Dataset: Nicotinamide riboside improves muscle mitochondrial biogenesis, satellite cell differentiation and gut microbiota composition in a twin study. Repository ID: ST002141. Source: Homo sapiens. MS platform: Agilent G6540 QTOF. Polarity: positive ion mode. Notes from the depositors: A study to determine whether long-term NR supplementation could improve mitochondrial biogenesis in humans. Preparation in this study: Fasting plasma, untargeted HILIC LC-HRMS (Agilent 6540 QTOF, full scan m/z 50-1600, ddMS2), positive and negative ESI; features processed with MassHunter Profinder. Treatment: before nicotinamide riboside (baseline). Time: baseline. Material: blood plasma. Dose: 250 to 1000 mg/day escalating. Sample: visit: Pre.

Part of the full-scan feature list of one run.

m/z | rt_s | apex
204.171 | 245 | 4.5e2
396.359 | 245 | 4.9e2
90.935 | 245 | 4.2e2
538.541 | 245 | 4.0e2
174.125 | 246 | 5.8e2
344.227 | 246 | 3.8e2
309.298 | 246 | 3.7e2
614.483 | 247 | 1.4e3
143.118 | 247 | 1.2e3
351.331 | 247 | 6.4e2
256.174 | 247 | 4.6e2
242.223 | 247 | 9.7e2
243.207 | 247 | 5.8e2
226.161 | 248 | 1.1e3
672.526 | 248 | 5.3e2
171.150 | 248 | 4.7e2
244.265 | 248 | 4.6e2
114.092 | 248 | 4.6e2
209.135 | 248 | 4.3e2
202.179 | 248 | 4.2e2
223.154 | 248 | 3.9e2
266.224 | 249 | 7.9e2
139.050 | 249 | 4.9e2
402.100 | 249 | 4.2e2
183.151 | 249 | 4.1e2
566.562 | 249 | 3.7e2
679.511 | 250 | 1.1e3
152.070 | 250 | 9.3e2
157.133 | 250 | 8.2e2
571.461 | 250 | 7.2e2
382.380 | 250 | 7.0e2
199.127 | 250 | 6.4e2
428.382 | 250 | 5.6e2
175.072 | 251 | 1.7e3
339.345 | 251 | 1.2e3
203.064 | 251 | 7.7e2
381.338 | 251 | 4.7e2
256.178 | 252 | 5.7e2
222.114 | 252 | 4.8e2
201.160 | 252 | 4.6e2
145.076 | 252 | 4.5e2
199.179 | 252 | 4.3e2
272.233 | 252 | 4.3e2
680.513 | 252 | 6.4e2
229.198 | 252 | 6.2e2
243.135 | 252 | 5.8e2
724.504 | 252 | 4.2e2
538.534 | 252 | 4.1e2
453.341 | 252 | 3.7e2
325.203 | 252 | 3.7e2
237.233 | 253 | 6.2e2
282.279 | 253 | 6.0e2
372.346 | 253 | 5.3e2
356.079 | 253 | 4.9e2
195.185 | 253 | 4.9e2
84.080 | 253 | 1.9e3
923.012 | 253 | 5.9e2
224.176 | 253 | 4.7e2
520.339 | 253 | 3.8e2
258.108 | 254 | 1.4e3
375.097 | 254 | 5.6e2
440.383 | 254 | 4.3e2
149.060 | 255 | 2.2e3
337.144 | 255 | 2.0e3
246.108 | 255 | 1.6e3
210.050 | 255 | 1.0e3
103.054 | 255 | 8.5e2
828.534 | 255 | 8.1e2
227.156 | 255 | 6.3e2
213.196 | 255 | 5.2e2
300.204 | 255 | 5.1e2
402.097 | 255 | 4.9e2
169.132 | 255 | 4.6e2
458.183 | 255 | 4.1e2
212.142 | 255 | 9.9e2
312.159 | 255 | 7.5e2
322.286 | 255 | 6.8e2
223.155 | 255 | 5.6e2
126.066 | 255 | 5.5e2
183.112 | 255 | 4.2e2
208.133 | 255 | 4.0e2
384.347 | 256 | 1.2e3
224.131 | 256 | 6.8e2
141.101 | 256 | 5.3e2
89.059 | 256 | 4.3e2
114.065 | 256 | 1.3e3
198.159 | 256 | 6.5e2
211.145 | 256 | 6.0e2
210.162 | 256 | 5.8e2
385.347 | 256 | 5.8e2
223.217 | 256 | 5.1e2
195.187 | 256 | 4.8e2
280.243 | 256 | 4.1e2
358.093 | 256 | 3.8e2
196.145 | 257 | 6.5e2
309.230 | 257 | 5.7e2
386.123 | 257 | 4.7e2
187.143 | 258 | 6.6e2
392.289 | 258 | 6.1e2
197.129 | 258 | 5.8e2
469.435 | 258 | 4.9e2
234.221 | 258 | 4.4e2
153.101 | 258 | 4.2e2
226.159 | 258 | 1.3e3
794.549 | 258 | 1.0e3
565.566 | 258 | 7.9e2
408.177 | 258 | 7.0e2
364.141 | 258 | 5.0e2
266.107 | 258 | 4.9e2
142.122 | 258 | 4.5e2
224.177 | 258 | 3.8e2
188.128 | 259 | 9.8e2
172.098 | 259 | 9.1e2
496.340 | 259 | 6.3e2
495.239 | 259 | 6.3e2
290.108 | 259 | 5.9e2
237.169 | 259 | 5.5e2
424.201 | 259 | 4.9e2
659.517 | 259 | 3.8e2
312.156 | 260 | 1.1e3
394.165 | 260 | 8.0e2
435.181 | 260 | 6.5e2
566.568 | 260 | 5.0e2
174.124 | 260 | 4.6e2
256.174 | 260 | 4.2e2
285.301 | 260 | 3.8e2
227.172 | 260 | 1.0e3
170.129 | 260 | 6.7e2
122.094 | 260 | 6.0e2
354.340 | 260 | 4.6e2
129.102 | 261 | 1.1e3
59.060 | 261 | 9.2e2
160.076 | 261 | 6.0e2
475.133 | 261 | 5.1e2
430.164 | 261 | 5.1e2
142.066 | 261 | 2.0e3
249.061 | 261 | 2.0e3
115.055 | 261 | 1.7e3
117.058 | 261 | 1.3e3
227.079 | 261 | 1.3e3
170.060 | 261 | 1.2e3
212.147 | 261 | 1.1e3
265.035 | 261 | 9.1e2
375.098 | 261 | 8.9e2
218.093 | 261 | 8.8e2
541.233 | 261 | 7.5e2
666.187 | 261 | 6.8e2
250.065 | 261 | 6.4e2
223.152 | 261 | 5.5e2
702.166 | 261 | 5.3e2
192.065 | 262 | 1.8e3
130.065 | 262 | 1.7e3
157.076 | 262 | 1.1e3
446.136 | 262 | 8.9e2
204.124 | 262 | 8.3e2
336.319 | 262 | 7.6e2
193.143 | 262 | 6.7e2
202.181 | 262 | 5.9e2
473.134 | 262 | 5.8e2
136.075 | 262 | 5.5e2
867.544 | 262 | 4.4e2
598.256 | 262 | 4.2e2
171.150 | 262 | 4.1e2
359.127 | 263 | 9.2e2
428.336 | 263 | 8.6e2
111.091 | 263 | 4.5e2
199.179 | 263 | 4.1e2
115.086 | 263 | 1.3e3
133.078 | 264 | 6.5e2
213.196 | 264 | 4.5e2
72.081 | 264 | 1.7e3
114.056 | 265 | 1.1e3
242.221 | 265 | 6.5e2
181.169 | 265 | 5.3e2
435.323 | 265 | 5.2e2
285.297 | 265 | 4.9e2
380.257 | 265 | 4.4e2
227.175 | 266 | 9.3e2
428.383 | 266 | 7.9e2
295.213 | 266 | 6.6e2
173.077 | 266 | 4.0e2
84.080 | 266 | 4.0e2
139.051 | 267 | 4.4e2
538.538 | 267 | 4.2e2
111.055 | 267 | 4.2e2
358.094 | 267 | 6.7e2
272.232 | 267 | 6.3e2
406.331 | 267 | 4.1e2
192.139 | 268 | 2.2e3
109.076 | 268 | 6.4e2
378.321 | 268 | 5.7e2
391.342 | 268 | 5.0e2
210.159 | 269 | 6.5e2
209.138 | 269 | 5.1e2
169.131 | 269 | 4.9e2
428.386 | 269 | 4.5e2
391.285 | 269 | 1.4e3
263.139 | 269 | 1.3e3
285.298 | 269 | 6.6e2
225.124 | 269 | 6.2e2
203.064 | 269 | 5.5e2
708.493 | 269 | 4.4e2
145.076 | 269 | 4.3e2
102.091 | 270 | 9.2e2
600.470 | 270 | 7.4e2
171.150 | 270 | 6.5e2
336.313 | 271 | 7.2e2
251.184 | 271 | 6.8e2
425.366 | 271 | 7.7e2
309.226 | 271 | 5.0e2
114.091 | 271 | 4.7e2
537.535 | 272 | 9.6e2
242.223 | 272 | 5.5e2
497.422 | 272 | 5.1e2
114.065 | 272 | 8.8e2
243.207 | 272 | 4.7e2
89.060 | 272 | 4.6e2
337.142 | 273 | 1.6e3
408.179 | 273 | 9.6e2
794.547 | 273 | 8.2e2
208.132 | 273 | 6.2e2
424.199 | 273 | 5.9e2
224.174 | 273 | 5.6e2
702.535 | 273 | 5.5e2
565.569 | 273 | 5.3e2
310.133 | 273 | 5.0e2
375.099 | 273 | 4.4e2
312.157 | 273 | 4.3e2
352.323 | 274 | 5.6e2
257.224 | 274 | 6.2e2
199.179 | 274 | 5.9e2
155.117 | 274 | 5.1e2
150.114 | 274 | 3.8e2
180.049 | 275 | 9.6e2
222.113 | 275 | 9.4e2
168.122 | 275 | 9.1e2
557.445 | 275 | 6.3e2
210.159 | 275 | 6.2e2
378.327 | 275 | 5.1e2
392.290 | 275 | 4.4e2
186.125 | 275 | 4.2e2
123.055 | 275 | 4.2e2
239.150 | 275 | 8.9e2
322.285 | 275 | 5.1e2
645.495 | 275 | 4.9e2
141.102 | 275 | 3.8e2
224.129 | 276 | 1.5e3
469.394 | 276 | 7.1e2
312.326 | 276 | 6.8e2
679.509 | 276 | 5.9e2
158.068 | 277 | 1.2e3
105.954 | 277 | 1.1e3
336.317 | 277 | 6.9e2
363.312 | 277 | 5.0e2
280.237 | 277 | 4.2e2
359.124 | 277 | 9.6e2
707.490 | 277 | 7.8e2
130.050 | 277 | 6.9e2
223.155 | 277 | 6.5e2
428.380 | 277 | 5.0e2
375.095 | 277 | 4.4e2
358.094 | 277 | 4.3e2
158.154 | 278 | 4.6e2
585.478 | 278 | 4.5e2
251.152 | 278 | 3.9e2
59.060 | 278 | 7.4e2
156.113 | 278 | 7.2e2
266.223 | 278 | 5.9e2
196.126 | 278 | 5.0e2
309.229 | 278 | 4.5e2
131.163 | 278 | 4.3e2
436.325 | 278 | 4.0e2
382.379 | 279 | 8.7e2
210.161 | 279 | 7.2e2
234.220 | 279 | 6.5e2
174.124 | 279 | 6.4e2
203.066 | 279 | 5.7e2
195.185 | 279 | 5.3e2
170.127 | 279 | 4.1e2
142.097 | 280 | 6.9e2
708.490 | 280 | 4.5e2
237.232 | 280 | 3.8e2
80.948 | 280 | 1.1e3
628.496 | 281 | 7.4e2
406.327 | 281 | 6.6e2
355.281 | 282 | 9.1e2
1519.710 | 283 | 8.6e2
1009.305 | 283 | 6.3e2
273.165 | 283 | 5.6e2
443.334 | 283 | 1.1e3
531.384 | 283 | 7.6e2
736.857 | 283 | 5.4e2
341.264 | 283 | 5.1e2
873.330 | 283 | 4.9e2
501.376 | 283 | 4.7e2
545.402 | 283 | 4.4e2
304.100 | 284 | 1.0e3
975.812 | 284 | 9.9e2
106.045 | 284 | 4.5e2
1281.751 | 284 | 3.8e2
77.070 | 285 | 3.8e2
704.864 | 285 | 3.8e2
804.843 | 285 | 7.2e2
413.325 | 285 | 7.2e2
54.923 | 285 | 4.4e2
359.127 | 285 | 4.0e2
840.838 | 285 | 3.7e2
140.068 | 286 | 1.8e3
399.308 | 286 | 1.5e3
1315.748 | 286 | 9.2e2
487.358 | 286 | 7.8e2
385.290 | 286 | 6.0e2
907.329 | 286 | 4.5e2
89.475 | 286 | 4.5e2
429.316 | 286 | 8.1e2
1077.290 | 286 | 6.0e2
1383.235 | 286 | 5.9e2
259.153 | 286 | 5.3e2
444.335 | 286 | 4.9e2
473.342 | 286 | 4.2e2
1518.706 | 287 | 2.2e3
1348.738 | 287 | 1.2e3
940.818 | 287 | 1.2e3
1111.286 | 287 | 6.8e2
1417.230 | 287 | 6.2e2
1587.200 | 287 | 4.7e2
55.074 | 287 | 4.0e2
1520.710 | 287 | 3.7e2
1144.776 | 288 | 1.1e3
457.350 | 288 | 8.3e2
1179.273 | 288 | 7.2e2
1281.255 | 288 | 6.8e2
1485.214 | 288 | 5.9e2
1451.226 | 288 | 5.9e2
227.154 | 288 | 5.8e2
1553.198 | 288 | 5.6e2
1213.265 | 288 | 5.6e2
243.286 | 288 | 5.2e2
217.104 | 288 | 1.4e3
1076.789 | 288 | 1.3e3
1280.753 | 288 | 1.2e3
1008.800 | 288 | 1.1e3
872.825 | 288 | 9.4e2
1247.258 | 288 | 7.0e2
1349.239 | 288 | 5.5e2
369.298 | 288 | 4.8e2
317.192 | 288 | 4.7e2
941.313 | 288 | 4.7e2
359.122 | 288 | 4.3e2
331.208 | 288 | 3.8e2
907.827 | 289 | 1.1e3
350.327 | 289 | 6.6e2
273.168 | 289 | 5.5e2
559.513 | 289 | 4.9e2
215.126 | 289 | 3.8e2
1180.774 | 289 | 3.8e2
1043.799 | 289 | 1.1e3
1377.708 | 289 | 6.0e2
259.150 | 289 | 5.6e2
685.433 | 289 | 5.1e2
1220.754 | 289 | 4.2e2
1304.713 | 290 | 6.2e2
1236.729 | 290 | 5.9e2
1207.743 | 290 | 5.4e2
1084.782 | 290 | 4.8e2
1508.671 | 290 | 4.3e2
587.542 | 290 | 3.7e2
1440.699 | 290 | 3.7e2
608.874 | 291 | 1.2e3
1168.740 | 291 | 8.8e2
744.849 | 291 | 5.9e2
208.134 | 291 | 5.3e2
948.809 | 291 | 5.2e2
336.308 | 291 | 5.2e2
243.289 | 291 | 5.0e2
116.071 | 291 | 1.5e3
1100.752 | 291 | 9.1e2
126.103 | 291 | 8.9e2
183.112 | 291 | 8.7e2
964.781 | 291 | 8.3e2
1032.766 | 291 | 6.4e2
406.331 | 291 | 5.5e2
1152.767 | 291 | 5.2e2
880.824 | 291 | 4.8e2
322.283 | 291 | 4.7e2
1356.725 | 291 | 4.5e2
676.859 | 291 | 4.3e2
898.793 | 291 | 4.1e2
109.076 | 291 | 3.9e2
72.080 | 292 | 9.2e2
540.887 | 292 | 7.6e2
308.293 | 292 | 7.0e2
251.185 | 292 | 6.1e2
513.416 | 292 | 5.7e2
1576.662 | 292 | 4.4e2
1034.764 | 292 | 4.2e2
556.440 | 293 | 1.3e3
828.805 | 293 | 9.4e2
966.778 | 293 | 3.8e2
194.023 | 293 | 1.8e3
